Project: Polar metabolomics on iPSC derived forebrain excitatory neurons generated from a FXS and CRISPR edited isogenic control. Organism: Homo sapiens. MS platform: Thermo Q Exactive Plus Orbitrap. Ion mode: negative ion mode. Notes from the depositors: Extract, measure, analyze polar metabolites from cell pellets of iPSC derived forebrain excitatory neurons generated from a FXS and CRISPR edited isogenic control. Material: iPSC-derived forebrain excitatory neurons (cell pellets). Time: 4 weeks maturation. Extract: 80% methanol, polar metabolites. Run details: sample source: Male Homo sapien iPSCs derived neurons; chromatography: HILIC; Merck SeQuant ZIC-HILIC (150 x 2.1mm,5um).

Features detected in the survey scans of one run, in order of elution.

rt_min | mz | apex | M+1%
5.13 | 229.072 | 6.4e4 | -
5.13 | 206.068 | 6.4e4 | -
5.13 | 259.095 | 6.2e4 | -
5.13 | 192.041 | 5.9e4 | -
5.13 | 168.041 | 5.7e4 | -
5.13 | 221.104 | 5.7e4 | -
5.13 | 99.055 | 5.1e4 | -
5.13 | 207.052 | 4.6e4 | -
5.13 | 284.127 | 4.6e4 | -
5.13 | 112.003 | 4.6e4 | -
5.13 | 107.031 | 4.4e4 | -
5.13 | 221.068 | 4.0e4 | -
5.13 | 217.109 | 3.8e4 | -
5.13 | 285.111 | 3.7e4 | -
5.13 | 77.013 | 3.5e4 | -
5.13 | 271.131 | 3.4e4 | -
5.15 | 186.067 | 5.5e4 | -
5.15 | 176.093 | 5.4e4 | -
5.15 | 151.039 | 4.7e4 | -
5.15 | 182.056 | 4.3e4 | -
5.15 | 163.050 | 4.1e4 | -
5.15 | 125.071 | 3.8e4 | -
5.17 | 194.905 | 7.0e4 | -
5.17 | 122.966 | 5.5e4 | -
5.17 | 170.071 | 5.3e4 | -
5.17 | 148.070 | 4.8e4 | -
5.20 | 172.957 | 2.0e5 | -
5.20 | 116.034 | 1.1e5 | -
5.20 | 154.946 | 7.9e4 | -
5.22 | 328.046 | 1.7e5 | 15
5.22 | 166.017 | 5.6e4 | -
5.25 | 168.049 | 6.8e4 | -
5.25 | 199.037 | 5.2e4 | -
5.25 | 188.046 | 4.9e4 | -
5.25 | 188.939 | 4.4e4 | -
5.25 | 141.020 | 4.3e4 | -
5.25 | 161.035 | 3.4e4 | -
5.27 | 121.028 | 2.4e5 | -
5.27 | 117.020 | 1.6e5 | -
5.27 | 162.959 | 1.3e5 | -
5.27 | 228.932 | 7.0e4 | -
5.27 | 226.084 | 6.9e4 | -
5.27 | 215.105 | 6.4e4 | -
5.27 | 139.061 | 4.1e4 | -
5.27 | 93.027 | 3.6e4 | -
5.27 | 154.025 | 3.5e4 | -
5.27 | 120.032 | 3.1e4 | -
5.29 | 90.026 | 2.5e5 | -
5.29 | 157.086 | 6.3e4 | -
5.29 | 84.044 | 5.0e4 | -
5.29 | 96.976 | 4.9e4 | -
5.29 | 312.011 | 4.1e4 | -
5.29 | 156.942 | 4.0e4 | -
5.29 | 113.023 | 3.3e4 | -
5.29 | 148.070 | 3.2e4 | -
5.32 | 215.082 | 5.7e4 | -
5.32 | 80.010 | 3.5e4 | -
5.32 | 185.154 | 3.5e4 | -
5.34 | 124.039 | 4.5e4 | -
5.34 | 149.071 | 3.8e4 | -
5.34 | 117.055 | 3.2e4 | -
5.37 | 74.992 | 4.5e4 | -
5.37 | 153.066 | 3.4e4 | -
5.37 | 355.188 | 3.2e4 | -
5.39 | 235.953 | 3.9e4 | -
5.39 | 92.013 | 3.2e4 | -
5.39 | 192.088 | 3.1e4 | -
5.40 | 251.032 | 4.9e4 | -
5.42 | 117.020 | 1.6e5 | -
5.42 | 146.046 | 6.1e4 | -
5.42 | 71.012 | 5.6e4 | -
5.42 | 106.036 | 5.1e4 | -
5.42 | 176.065 | 4.2e4 | -
5.42 | 178.073 | 3.9e4 | -
5.42 | 129.045 | 3.5e4 | -
5.42 | 194.056 | 3.5e4 | -
5.42 | 120.032 | 3.2e4 | -
5.44 | 103.039 | 8.9e4 | -
5.44 | 125.071 | 3.7e4 | -
5.44 | 273.076 | 5.2e4 | -
5.46 | 175.024 | 1.7e5 | -
5.46 | 245.895 | 5.5e4 | -
5.46 | 225.926 | 3.9e4 | -
5.46 | 121.003 | 3.4e4 | -
5.49 | 107.037 | 9.9e4 | -
5.49 | 244.897 | 6.2e4 | -
5.49 | 344.051 | 3.9e4 | -
5.51 | 281.051 | 1.3e5 | -
5.51 | 243.899 | 1.1e5 | -
5.51 | 126.055 | 4.1e4 | -
5.51 | 155.107 | 3.2e4 | -
5.52 | 582.150 | 4.4e4 | 17
5.54 | 73.016 | 4.4e4 | -
5.54 | 79.955 | 3.8e4 | -
5.58 | 79.954 | 1.1e5 | -
5.58 | 259.068 | 8.7e4 | -
5.58 | 237.206 | 3.8e4 | -
5.58 | 155.045 | 3.2e4 | -
5.61 | 117.020 | 1.6e5 | -
5.61 | 197.069 | 1.3e5 | -
5.61 | 133.065 | 1.2e5 | -
5.61 | 115.014 | 9.4e4 | -
5.61 | 208.072 | 7.1e4 | -
5.61 | 217.083 | 6.8e4 | -
5.61 | 295.998 | 6.5e4 | -
5.61 | 109.003 | 5.6e4 | -
5.61 | 178.073 | 5.4e4 | -
5.61 | 97.003 | 5.3e4 | -
5.61 | 218.054 | 5.3e4 | -
5.61 | 96.044 | 4.6e4 | -
5.61 | 137.071 | 4.5e4 | -
5.61 | 158.081 | 4.4e4 | -
5.63 | 152.082 | 2.0e5 | -
5.63 | 180.033 | 9.2e4 | -
5.63 | 187.098 | 7.5e4 | -
5.63 | 197.058 | 5.6e4 | -
5.63 | 100.003 | 5.5e4 | -
5.63 | 237.131 | 4.6e4 | -
5.63 | 164.065 | 4.4e4 | -
5.63 | 269.079 | 3.7e4 | -
5.63 | 117.054 | 3.4e4 | -
5.63 | 277.071 | 3.2e4 | -
5.64 | 236.976 | 7.3e4 | -
5.65 | 237.053 | 1.4e5 | -
5.66 | 237.060 | 5.9e4 | -
5.68 | 117.020 | 1.5e5 | -
5.68 | 266.089 | 5.1e4 | -
5.68 | 237.134 | 3.9e4 | -
5.68 | 237.050 | 3.3e4 | -
5.70 | 236.973 | 1.7e5 | -
5.70 | 106.980 | 1.3e5 | -
5.70 | 456.154 | 8.4e4 | -
5.70 | 228.205 | 4.1e4 | -
5.70 | 167.107 | 3.3e4 | -
5.73 | 130.080 | 1.5e5 | -
5.73 | 148.062 | 1.0e5 | -
5.73 | 187.073 | 7.1e4 | -
5.73 | 299.092 | 5.5e4 | -
5.73 | 293.049 | 4.7e4 | -
5.73 | 212.057 | 4.6e4 | -
5.73 | 393.153 | 3.9e4 | -
5.73 | 235.076 | 2.0e5 | 20
5.73 | 260.077 | 5.1e4 | -
5.73 | 251.070 | 4.9e4 | -
5.73 | 252.089 | 3.3e4 | -
5.75 | 129.038 | 2.6e5 | -
5.75 | 172.051 | 6.9e4 | -
5.75 | 165.041 | 5.3e4 | -
5.75 | 97.162 | 5.2e4 | -
5.75 | 94.037 | 4.6e4 | -
5.75 | 227.093 | 4.3e4 | -
5.75 | 134.054 | 4.3e4 | -
5.77 | 182.963 | 9.5e4 | -
5.77 | 193.065 | 5.2e4 | -
5.77 | 240.143 | 3.8e4 | -
5.77 | 249.149 | 3.2e4 | -
5.77 | 337.017 | 3.2e4 | -
5.78 | 237.075 | 2.5e5 | -
5.78 | 237.072 | 1.5e5 | -
5.78 | 236.977 | 1.0e5 | -
5.80 | 455.182 | 4.3e4 | -
5.82 | 134.071 | 2.4e5 | -
5.82 | 117.020 | 2.2e5 | -
5.82 | 131.083 | 1.4e5 | -
5.82 | 237.129 | 1.1e5 | -
5.82 | 237.111 | 1.0e5 | -
5.82 | 180.077 | 8.9e4 | -
5.82 | 269.116 | 8.4e4 | -
5.82 | 149.054 | 7.5e4 | -
5.82 | 268.095 | 4.4e4 | -
5.82 | 226.092 | 3.9e4 | -
5.82 | 254.116 | 3.9e4 | -
5.82 | 241.120 | 3.6e4 | -
5.82 | 280.132 | 3.5e4 | -
5.82 | 296.127 | 3.1e4 | -
5.82 | 253.217 | 3.6e4 | -
5.82 | 250.084 | 3.2e4 | -
5.84 | 140.985 | 1.3e5 | -
5.84 | 513.146 | 4.3e4 | -
5.84 | 93.970 | 4.3e4 | -
5.87 | 449.183 | 4.0e4 | -
5.89 | 117.020 | 1.1e5 | -
5.89 | 79.956 | 8.4e4 | -
5.89 | 72.008 | 5.8e4 | -
5.89 | 126.904 | 5.6e4 | -
5.89 | 735.269 | 5.1e4 | -
5.89 | 130.071 | 4.5e4 | -
5.89 | 96.044 | 3.7e4 | -
5.90 | 335.068 | 8.0e4 | -
5.92 | 499.167 | 1.4e5 | -
5.92 | 140.071 | 1.1e5 | -
5.92 | 757.254 | 9.7e4 | -
5.92 | 243.087 | 4.8e4 | -
5.92 | 198.149 | 4.6e4 | -
5.92 | 126.030 | 3.8e4 | -
5.92 | 156.066 | 3.1e4 | -
5.94 | 429.119 | 1.4e5 | 18
5.94 | 158.081 | 6.5e4 | -
5.94 | 94.037 | 4.7e4 | -
5.94 | 71.012 | 3.8e4 | -
5.94 | 516.223 | 4.6e4 | -
5.94 | 519.154 | 4.1e4 | -
5.94 | 237.056 | 3.6e4 | -
5.94 | 419.043 | 3.1e4 | -
5.96 | 654.197 | 1.2e5 | 23
5.96 | 106.043 | 4.1e4 | -
5.96 | 181.051 | 3.5e4 | -
5.97 | 500.172 | 3.2e4 | -
5.99 | 448.180 | 1.8e5 | -
5.99 | 126.019 | 1.1e5 | -
5.99 | 116.049 | 1.0e5 | -
5.99 | 190.061 | 5.2e4 | -
5.99 | 204.078 | 3.8e4 | -
5.99 | 106.048 | 3.7e4 | -
5.99 | 139.014 | 3.5e4 | -
5.99 | 150.038 | 3.4e4 | -
6.01 | 463.164 | 1.9e5 | 21
6.01 | 144.029 | 9.4e4 | -
6.01 | 489.034 | 6.1e4 | 22
6.01 | 299.066 | 5.5e4 | -
6.01 | 142.065 | 5.3e4 | -
6.01 | 126.055 | 4.5e4 | -
6.01 | 103.039 | 3.8e4 | -
6.01 | 111.008 | 3.4e4 | -
6.02 | 485.146 | 3.3e4 | -
6.04 | 106.980 | 2.7e5 | -
6.04 | 187.072 | 1.0e5 | -
6.04 | 158.060 | 7.6e4 | -
6.04 | 676.179 | 4.8e4 | -
6.04 | 429.154 | 8.1e4 | 28
6.04 | 414.171 | 5.3e4 | 25
6.04 | 406.127 | 4.9e4 | 12
6.06 | 267.066 | 9.3e4 | -
6.06 | 155.082 | 5.1e4 | -
6.06 | 132.867 | 4.3e4 | -
6.06 | 77.968 | 3.5e4 | -
6.08 | 207.545 | 1.7e5 | -
6.08 | 199.072 | 1.6e5 | -
6.08 | 84.044 | 7.3e4 | -
6.08 | 265.057 | 6.7e4 | 10
6.08 | 174.055 | 3.3e4 | -
6.08 | 223.039 | 3.3e4 | -
6.09 | 225.064 | 2.2e5 | 13
6.11 | 144.045 | 9.7e4 | -
6.11 | 104.034 | 6.2e4 | -
6.11 | 215.023 | 5.7e4 | -
6.11 | 203.067 | 4.7e4 | -
6.11 | 119.034 | 4.3e4 | -
6.11 | 137.071 | 3.9e4 | -
6.11 | 288.060 | 3.3e4 | -
6.11 | 231.023 | 1.1e5 | -
6.13 | 116.024 | 2.6e5 | -
6.13 | 117.020 | 2.1e5 | -
6.13 | 228.089 | 2.0e5 | -
6.13 | 147.030 | 1.5e5 | -
6.13 | 243.100 | 1.3e5 | -
6.13 | 158.035 | 1.2e5 | -
6.13 | 255.100 | 1.2e5 | -
6.13 | 241.084 | 1.1e5 | -
6.13 | 132.039 | 1.1e5 | -
6.13 | 185.046 | 9.6e4 | -
6.13 | 115.029 | 9.3e4 | -
6.13 | 158.054 | 9.0e4 | -
6.13 | 104.024 | 8.2e4 | -
6.13 | 195.067 | 7.4e4 | -
6.13 | 117.045 | 7.2e4 | -
6.13 | 212.057 | 6.9e4 | -
6.13 | 124.990 | 6.8e4 | -
6.13 | 108.032 | 6.7e4 | -
6.13 | 137.046 | 6.7e4 | -
6.13 | 119.043 | 6.4e4 | -
6.13 | 190.062 | 6.1e4 | -
6.13 | 208.062 | 5.8e4 | -
6.13 | 106.048 | 5.6e4 | -
6.13 | 181.051 | 5.5e4 | -
6.13 | 131.060 | 5.3e4 | -
6.13 | 253.121 | 5.3e4 | -
6.13 | 197.057 | 5.3e4 | -
6.13 | 215.068 | 5.2e4 | -
6.13 | 186.041 | 5.1e4 | -
6.13 | 199.098 | 5.1e4 | -
6.13 | 187.081 | 5.0e4 | -
6.13 | 231.100 | 4.9e4 | -
6.13 | 207.088 | 4.9e4 | -
6.13 | 231.088 | 4.7e4 | -
6.13 | 214.109 | 4.7e4 | -
6.13 | 171.030 | 4.2e4 | -
6.13 | 244.120 | 4.2e4 | -
6.13 | 178.073 | 4.2e4 | -
6.13 | 206.068 | 4.1e4 | -
6.13 | 256.084 | 4.1e4 | -
6.13 | 217.084 | 4.0e4 | -
6.13 | 276.100 | 3.9e4 | -
6.13 | 189.089 | 3.9e4 | -
6.13 | 123.038 | 3.9e4 | -
6.13 | 135.038 | 3.8e4 | -
6.13 | 256.095 | 3.2e4 | -
6.13 | 254.116 | 3.1e4 | -
6.16 | 93.045 | 1.1e5 | -
6.16 | 205.092 | 6.8e4 | -
6.16 | 165.041 | 5.1e4 | -
6.16 | 438.080 | 1.2e5 | 18
6.18 | 182.056 | 5.9e4 | -
6.18 | 123.030 | 4.6e4 | -
6.18 | 72.992 | 3.8e4 | -
6.18 | 141.030 | 3.6e4 | -
6.18 | 84.027 | 3.3e4 | -
6.18 | 215.105 | 3.3e4 | -
6.18 | 80.010 | 3.3e4 | -
6.18 | 156.066 | 3.1e4 | -
6.20 | 189.040 | 6.7e4 | -
6.20 | 460.062 | 4.1e4 | -
6.20 | 77.968 | 3.5e4 | -
6.23 | 102.018 | 7.9e4 | -
6.23 | 151.039 | 3.8e4 | -
6.23 | 133.991 | 3.8e4 | -
6.23 | 99.007 | 3.7e4 | -
6.25 | 123.901 | 4.2e4 | -
6.25 | 139.014 | 4.2e4 | -
6.25 | 103.039 | 3.3e4 | -
6.25 | 109.003 | 3.3e4 | -
6.30 | 145.061 | 9.3e4 | -
6.30 | 155.045 | 9.0e4 | -
6.30 | 96.044 | 5.1e4 | -
6.30 | 90.932 | 4.0e4 | -
6.32 | 116.927 | 1.6e5 | -
6.32 | 199.037 | 6.6e4 | -
6.32 | 334.897 | 3.4e4 | -
6.35 | 180.957 | 5.1e4 | -
6.37 | 194.905 | 7.9e4 | -
6.37 | 156.942 | 6.1e4 | -
6.40 | 228.932 | 1.3e5 | -
6.40 | 168.049 | 5.0e4 | -
6.40 | 127.075 | 4.9e4 | -
6.40 | 312.012 | 5.0e4 | -
6.42 | 167.057 | 8.9e4 | -
6.42 | 199.098 | 3.9e4 | -
6.42 | 222.915 | 3.8e4 | -
6.42 | 151.070 | 3.4e4 | -
6.42 | 196.935 | 3.3e4 | -
6.42 | 134.054 | 3.2e4 | -
6.45 | 162.959 | 1.7e5 | -
6.45 | 115.003 | 6.0e4 | -
6.45 | 153.030 | 5.3e4 | -
6.45 | 100.003 | 4.9e4 | -
6.45 | 113.023 | 4.5e4 | -
6.45 | 243.062 | 4.1e4 | -
6.45 | 94.037 | 3.8e4 | -
6.45 | 140.977 | 3.3e4 | -
6.47 | 117.020 | 1.8e5 | -
6.47 | 115.014 | 7.6e4 | -
6.47 | 97.003 | 5.9e4 | -
6.47 | 147.055 | 5.8e4 | -
6.47 | 212.057 | 5.0e4 | -
6.47 | 72.992 | 4.7e4 | -
6.47 | 246.100 | 4.6e4 | -
6.47 | 137.054 | 4.5e4 | -
6.47 | 123.066 | 4.3e4 | -
6.47 | 186.041 | 3.7e4 | -
6.47 | 137.071 | 3.5e4 | -
6.47 | 180.041 | 3.4e4 | -
6.47 | 109.003 | 3.2e4 | -
6.49 | 151.025 | 9.7e4 | -
6.49 | 122.966 | 7.1e4 | -
6.49 | 188.939 | 4.4e4 | -
6.49 | 152.082 | 3.4e4 | -
6.49 | 268.925 | 3.3e4 | -
6.52 | 191.019 | 6.0e4 | -
6.52 | 201.049 | 5.9e4 | -
6.52 | 136.014 | 4.8e4 | -
6.52 | 174.954 | 3.7e4 | -
6.54 | 265.148 | 5.3e4 | -
6.57 | 174.062 | 3.9e4 | -
6.59 | 116.066 | 1.1e5 | -
6.59 | 173.056 | 6.0e4 | -
6.59 | 104.034 | 3.8e4 | -
6.59 | 290.037 | 3.8e4 | -
6.61 | 156.063 | 6.5e4 | -
6.61 | 215.056 | 5.8e4 | -
6.61 | 84.019 | 4.6e4 | -
6.61 | 174.030 | 4.2e4 | -
6.61 | 217.084 | 4.2e4 | -
6.61 | 192.066 | 3.9e4 | -
6.64 | 187.097 | 1.1e5 | -
6.64 | 177.041 | 8.7e4 | -
6.64 | 107.037 | 8.1e4 | -
6.64 | 221.154 | 7.7e4 | -
6.64 | 206.046 | 7.6e4 | -
6.64 | 262.029 | 6.1e4 | -
6.64 | 226.996 | 5.9e4 | -
6.64 | 115.014 | 5.4e4 | -
6.64 | 192.077 | 5.0e4 | -
6.64 | 131.060 | 4.5e4 | -
6.64 | 189.089 | 4.2e4 | -
6.64 | 149.082 | 4.1e4 | -
6.64 | 294.111 | 4.0e4 | -
6.64 | 129.045 | 3.9e4 | -
6.64 | 284.127 | 3.4e4 | -
6.64 | 151.070 | 3.3e4 | -
6.64 | 84.027 | 3.2e4 | -
